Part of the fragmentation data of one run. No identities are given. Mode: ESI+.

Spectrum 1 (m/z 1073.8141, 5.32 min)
strong (>30%): 723.5446 1073.8246
medium (5-30%): 664.4710 724.5493
weak (<5%): 540.4761

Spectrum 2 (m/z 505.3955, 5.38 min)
strong (>30%): 59.0637
medium (5-30%): 115.0857 149.0131 185.1492 392.2906 445.3633

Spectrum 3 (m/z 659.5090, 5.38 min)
strong (>30%): 518.4952 659.5131
medium (5-30%): 262.2528 500.4825 641.5084
weak (<5%): 280.2637 598.4553 598.4954

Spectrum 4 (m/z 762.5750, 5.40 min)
strong (>30%): 704.5240 762.5802
medium (5-30%): 184.0732
weak (<5%): 723.5361

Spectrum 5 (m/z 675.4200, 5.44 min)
strong (>30%): 184.0732 675.4282
medium (5-30%): 657.5351
weak (<5%): 617.1866

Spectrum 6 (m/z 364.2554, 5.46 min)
strong (>30%): 364.2594
medium (5-30%): 86.0724 162.9428 162.9516 250.2608 355.2607
weak (<5%): 86.1013 109.1022 118.9231 121.0971 136.9354 180.9613 222.0236 227.1646 329.1880 329.2572 355.2431 355.7588

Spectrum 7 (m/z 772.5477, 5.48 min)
strong (>30%): 772.5502
medium (5-30%): 184.0739 712.5523
weak (<5%): 653.4675 711.5294 713.4633

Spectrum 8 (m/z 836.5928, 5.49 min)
strong (>30%): 778.5399 836.5837
medium (5-30%): 184.0733
weak (<5%): 429.3655 776.5052

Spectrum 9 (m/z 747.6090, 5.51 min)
strong (>30%): 184.0729 689.5627 747.6028
weak (<5%): 301.1377 469.3279 729.6288

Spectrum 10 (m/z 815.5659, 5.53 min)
strong (>30%): 757.5571 815.5778
medium (5-30%): 184.0719 219.1767 730.5374 804.5673
weak (<5%): 185.0726 233.1905 626.5225 626.5425 728.5989 730.5739 756.4647 756.5293 756.5588 776.5108 798.5488 798.5648

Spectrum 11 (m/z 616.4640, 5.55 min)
strong (>30%): 557.3944 616.4677
weak (<5%): 104.1086 557.1709 575.3270 581.4010 598.4468 598.4986 599.4814 614.5032

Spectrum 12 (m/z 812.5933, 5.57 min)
strong (>30%): 754.5388 812.5931
medium (5-30%): 184.0729

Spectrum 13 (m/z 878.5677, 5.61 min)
strong (>30%): 878.5694
medium (5-30%): 536.5037 860.6127
weak (<5%): 184.0751 264.2722 506.4930 518.4922 554.5256 601.5201 695.4799 695.5041 698.5275 698.5628 780.5475 818.5108 819.4933 820.6322 875.7867

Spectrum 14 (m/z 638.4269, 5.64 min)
strong (>30%): 621.3115
medium (5-30%): 453.1160 509.1868 565.2469 638.4326
weak (<5%): 88.1132 223.0528 271.2061 279.1172 335.1841

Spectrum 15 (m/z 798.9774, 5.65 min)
strong (>30%): 184.0729 391.2902
medium (5-30%): 149.0226 327.2934 391.2677 697.2785 740.5350 778.5417
weak (<5%): 167.0334 762.6093 769.0228

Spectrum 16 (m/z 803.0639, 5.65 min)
strong (>30%): 219.1750 220.1781
medium (5-30%): 221.1810 619.4675 620.4743 744.4681 785.5304 786.5373
weak (<5%): 203.1418 743.4634

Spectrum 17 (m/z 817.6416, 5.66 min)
strong (>30%): 184.0740 219.1746 730.5394 744.4601 759.5647
medium (5-30%): 163.1115 179.1078 185.0750 217.1584 526.2995 576.2888 632.3296 688.3862 688.4164 758.5637 780.5494 782.4928 800.5218

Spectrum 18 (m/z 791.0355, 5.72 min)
strong (>30%): 778.5377 779.5349 779.5629 780.5521 791.0374
medium (5-30%): 184.0741 595.4799 596.4766 619.4556 620.4750 703.5664 719.4724 720.4719 733.5612 743.4684 744.4545 756.5483 757.5370

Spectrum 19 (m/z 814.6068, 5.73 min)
strong (>30%): 756.5555 814.5981
medium (5-30%): 184.0728
weak (<5%): 631.4699 755.4638

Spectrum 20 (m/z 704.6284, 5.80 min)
strong (>30%): 184.0725 185.0748
medium (5-30%): 124.9995 184.9621 686.5699 702.3359
weak (<5%): 86.0972

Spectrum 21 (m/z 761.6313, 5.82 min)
strong (>30%): 703.5751
medium (5-30%): 184.0728 761.6215

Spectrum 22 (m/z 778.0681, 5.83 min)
strong (>30%): 595.4680 719.4652
medium (5-30%): 146.9781 184.0736 573.4768 703.5745 725.5416 725.5782 756.5574 757.5538 757.5866 758.5398 778.0758
weak (<5%): 185.0739 542.4993 726.5571 756.5319 756.5838

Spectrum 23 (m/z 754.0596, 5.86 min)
strong (>30%): 184.0726 703.5775 725.5588 754.0590
medium (5-30%): 542.4908 621.4814 666.4874 704.5829 726.5638 745.4741
weak (<5%): 185.0783 502.3412 667.4907 705.5830 705.6154 727.5588 727.5806 728.5322

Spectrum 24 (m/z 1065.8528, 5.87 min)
strong (>30%): 703.5753 725.5616 1065.8534
medium (5-30%): 184.0741 666.4734 704.5756 726.5319
weak (<5%): 666.4995 685.5632 704.6024 726.5671

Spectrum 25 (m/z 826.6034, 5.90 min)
strong (>30%): 768.5562 826.6030
medium (5-30%): 184.0732

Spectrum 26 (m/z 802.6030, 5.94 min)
strong (>30%): 619.4734 743.4653 744.5584
medium (5-30%): 184.0740 219.1752
weak (<5%): 220.1783 597.4961

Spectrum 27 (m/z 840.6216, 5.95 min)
strong (>30%): 782.5726
medium (5-30%): 184.0737 840.6187

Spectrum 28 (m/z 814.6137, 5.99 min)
strong (>30%): 756.5557
medium (5-30%): 184.0738 629.5427
weak (<5%): 628.5370

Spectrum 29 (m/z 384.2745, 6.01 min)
strong (>30%): 384.2708
medium (5-30%): 136.9300 162.9474 222.0358 262.2501 264.2776 302.1441 375.2643 375.7683
weak (<5%): 93.0704 118.9236 222.0137

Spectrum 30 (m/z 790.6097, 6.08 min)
strong (>30%): 732.5540
medium (5-30%): 184.0729
weak (<5%): 605.5427 649.5203

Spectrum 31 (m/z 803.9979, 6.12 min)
strong (>30%): 184.0728 621.4861 745.4794 782.5724 783.5752 784.5810
medium (5-30%): 185.0748
weak (<5%): 124.9985 599.5066

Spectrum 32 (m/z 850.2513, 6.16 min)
strong (>30%): 355.0703 850.2574
medium (5-30%): 184.0720 341.0213 371.1039 429.0980 445.1232 503.1186 790.6126 804.5538 808.5861 815.2262
weak (<5%): 281.0521 297.0788 665.5427 792.5739 792.6397 815.1981

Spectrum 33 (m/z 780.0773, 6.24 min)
strong (>30%): 184.0734 597.4866 721.4830 758.5771 759.5742 760.5779
medium (5-30%): 146.9817 575.5044
weak (<5%): 185.0790

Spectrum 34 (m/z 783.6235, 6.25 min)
strong (>30%): 184.0726 185.0753
medium (5-30%): 124.9996 781.0764
weak (<5%): 86.0971 496.3396 497.3442

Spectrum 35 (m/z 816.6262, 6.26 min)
strong (>30%): 758.5720
medium (5-30%): 184.0728 816.6196

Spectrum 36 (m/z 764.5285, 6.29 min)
strong (>30%): 579.5363 623.5051 764.5340

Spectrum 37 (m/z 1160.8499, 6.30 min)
strong (>30%): 758.5706 780.5491 781.5596 1160.8408
medium (5-30%): 184.0731 597.4919 759.5806 760.5825 780.5939 782.5665 783.5684 804.5493 805.5598 806.5616 806.5922
weak (<5%): 721.4681 746.4666 808.5828

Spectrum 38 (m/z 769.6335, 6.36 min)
strong (>30%): 580.5388
medium (5-30%): 579.5372 752.5550

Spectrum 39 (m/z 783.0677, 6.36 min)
strong (>30%): 184.0731
medium (5-30%): 185.0756
weak (<5%): 124.9987 781.5637

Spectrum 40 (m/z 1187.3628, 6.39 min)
strong (>30%): 784.5866 806.5677 1187.3636
medium (5-30%): 184.0744 747.5036 758.5765 781.5596 785.6044 807.5618 807.5940 808.5747 809.5760 831.5742
weak (<5%): 780.5444 782.5621 783.5657 830.5706 830.5967

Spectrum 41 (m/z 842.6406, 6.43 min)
strong (>30%): 784.5870
medium (5-30%): 184.0726 842.6390

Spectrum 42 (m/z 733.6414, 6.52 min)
strong (>30%): 184.0732 185.0760
medium (5-30%): 186.0774 715.6031
weak (<5%): 124.9994 731.2744

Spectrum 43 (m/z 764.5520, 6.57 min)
strong (>30%): 579.5358 764.5569
medium (5-30%): 705.4821
weak (<5%): 184.0722 581.4909 623.5014

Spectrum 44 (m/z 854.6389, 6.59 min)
strong (>30%): 796.5902 854.6475
medium (5-30%): 184.0728
weak (<5%): 767.5909 768.5736 769.5947 795.6229

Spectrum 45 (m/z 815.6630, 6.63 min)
strong (>30%): 815.6624
medium (5-30%): 184.0736 757.6237
weak (<5%): 185.0732 186.0807 451.3320 573.4371 630.5409 632.5082 756.4871 756.5200 797.6530 811.6147 813.0378 813.0797

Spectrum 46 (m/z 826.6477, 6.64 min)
strong (>30%): 768.5894 826.6414
medium (5-30%): 184.0732 808.6695
weak (<5%): 646.6195

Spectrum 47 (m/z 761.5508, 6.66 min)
strong (>30%): 184.0722 185.0745
medium (5-30%): 124.9996 184.8565 184.9610 497.3432 759.1636
weak (<5%): 86.0970 166.0624 496.3414 505.3478 578.5251

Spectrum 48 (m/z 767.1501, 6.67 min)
strong (>30%): 184.0729 626.5251
medium (5-30%): 185.0781 625.5192 625.5427 708.5165
weak (<5%): 526.3329 581.5508

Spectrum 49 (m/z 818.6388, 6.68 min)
strong (>30%): 760.5878
medium (5-30%): 184.0736

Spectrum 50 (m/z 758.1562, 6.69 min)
strong (>30%): 184.0731
medium (5-30%): 185.0758
weak (<5%): 124.9995 740.6140

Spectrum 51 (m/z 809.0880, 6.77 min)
strong (>30%): 184.0730
medium (5-30%): 625.5184 626.5212 749.5137 750.5153 786.6107
weak (<5%): 146.9814 185.0765 603.5367 604.5403 760.5856 761.5975 791.6429 809.0808

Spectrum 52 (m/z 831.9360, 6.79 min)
strong (>30%): 649.5150 773.5117
medium (5-30%): 184.0731 772.5626 810.6000 811.6135
weak (<5%): 146.9798 627.5525 648.5675 649.5571 786.6235 812.6047

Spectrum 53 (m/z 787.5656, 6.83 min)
strong (>30%): 184.0727 185.0750
medium (5-30%): 124.9998 184.9623 525.3736 785.0949
weak (<5%): 86.0976 184.8561 524.3715 604.5388

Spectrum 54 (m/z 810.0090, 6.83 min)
strong (>30%): 184.0727
medium (5-30%): 124.9997 524.3720 808.0170
weak (<5%): 86.0972 526.3279

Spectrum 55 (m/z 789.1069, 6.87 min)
strong (>30%): 184.0738 185.0767
medium (5-30%): 186.0781
weak (<5%): 125.0000 786.0933

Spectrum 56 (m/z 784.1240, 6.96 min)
strong (>30%): 184.0730
medium (5-30%): 185.0764

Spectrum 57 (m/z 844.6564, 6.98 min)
strong (>30%): 786.6028
medium (5-30%): 184.0728 844.6514

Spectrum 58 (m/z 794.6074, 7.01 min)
strong (>30%): 653.5529 794.6003
medium (5-30%): 184.0738

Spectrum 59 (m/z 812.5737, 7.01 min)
strong (>30%): 184.0729
medium (5-30%): 125.0000 184.9623 524.3730 810.0272
weak (<5%): 86.0977 184.8563 185.0708 185.1684 506.3630 528.3453 629.5506

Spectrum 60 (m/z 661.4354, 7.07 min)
strong (>30%): 661.4428
medium (5-30%): 493.2511 549.3128 605.3710 605.3939
weak (<5%): 264.2750 437.1843 493.2813 549.3428

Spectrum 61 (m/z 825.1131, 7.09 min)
strong (>30%): 184.0734
medium (5-30%): 185.0764
weak (<5%): 124.9993 186.0758 777.5468 813.6320 814.6357 815.6450 822.9935 825.1116

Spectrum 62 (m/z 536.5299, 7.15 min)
strong (>30%): 536.5293
medium (5-30%): 264.2679 265.2727 266.2765
weak (<5%): 252.2707 253.2757 254.2709 270.2664 271.2848 281.0511 282.2735 282.2902 283.2831 284.2865 506.5294 518.5085 518.5327

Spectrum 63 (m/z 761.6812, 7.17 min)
strong (>30%): 184.0731 185.0759
medium (5-30%): 186.0776 743.6340
weak (<5%): 124.9994 759.2151

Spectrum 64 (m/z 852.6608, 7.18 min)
strong (>30%): 794.6042 852.6495
medium (5-30%): 184.0726
weak (<5%): 574.5309

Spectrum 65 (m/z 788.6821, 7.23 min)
strong (>30%): 184.0727
medium (5-30%): 125.0000 184.9625 524.3721 786.1045
weak (<5%): 86.0976 185.0745 186.0774 504.3464 605.5510

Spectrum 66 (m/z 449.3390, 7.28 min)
strong (>30%): 59.0623 449.3401

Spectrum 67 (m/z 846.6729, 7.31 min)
strong (>30%): 788.6157
medium (5-30%): 184.0729

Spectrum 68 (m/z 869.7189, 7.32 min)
strong (>30%): 811.6682
medium (5-30%): 184.0728 869.7181
weak (<5%): 811.5946

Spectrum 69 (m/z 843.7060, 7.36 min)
strong (>30%): 785.6544
medium (5-30%): 184.0732 784.5345 787.6030
weak (<5%): 786.5984

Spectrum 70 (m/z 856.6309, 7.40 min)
strong (>30%): 798.6323
medium (5-30%): 184.0735 796.6374
weak (<5%): 737.5696 797.5132 797.5505

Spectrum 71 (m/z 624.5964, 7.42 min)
strong (>30%): 59.0632 338.2831 589.5146 606.5815
medium (5-30%): 236.2335 264.2705 265.2717 325.2647 326.2723 337.2737 339.2819 548.5583 575.5269 589.4893 606.5518 606.6082 606.6307 607.4305

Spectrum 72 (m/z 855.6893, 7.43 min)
strong (>30%): 795.6361 797.6215 855.6791
medium (5-30%): 184.0741 796.6150
weak (<5%): 612.5626 672.6269 736.5573 736.5850 736.5981 796.5168 799.6712

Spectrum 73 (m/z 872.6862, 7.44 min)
strong (>30%): 814.6348 872.6772
medium (5-30%): 184.0734

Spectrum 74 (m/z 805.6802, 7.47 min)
strong (>30%): 805.6735
medium (5-30%): 184.0731
weak (<5%): 185.0757 622.4969 622.6137 664.5782 746.4833 746.5997 747.5916 747.6219 773.6480 774.6575 795.6558

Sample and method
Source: Homo sapiens
Material: plasma
Neuropathy: no neuropathy
Method: reversed-phase LC-MS QTOF positive mode
Clinical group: Pre-diabetic
Dataset: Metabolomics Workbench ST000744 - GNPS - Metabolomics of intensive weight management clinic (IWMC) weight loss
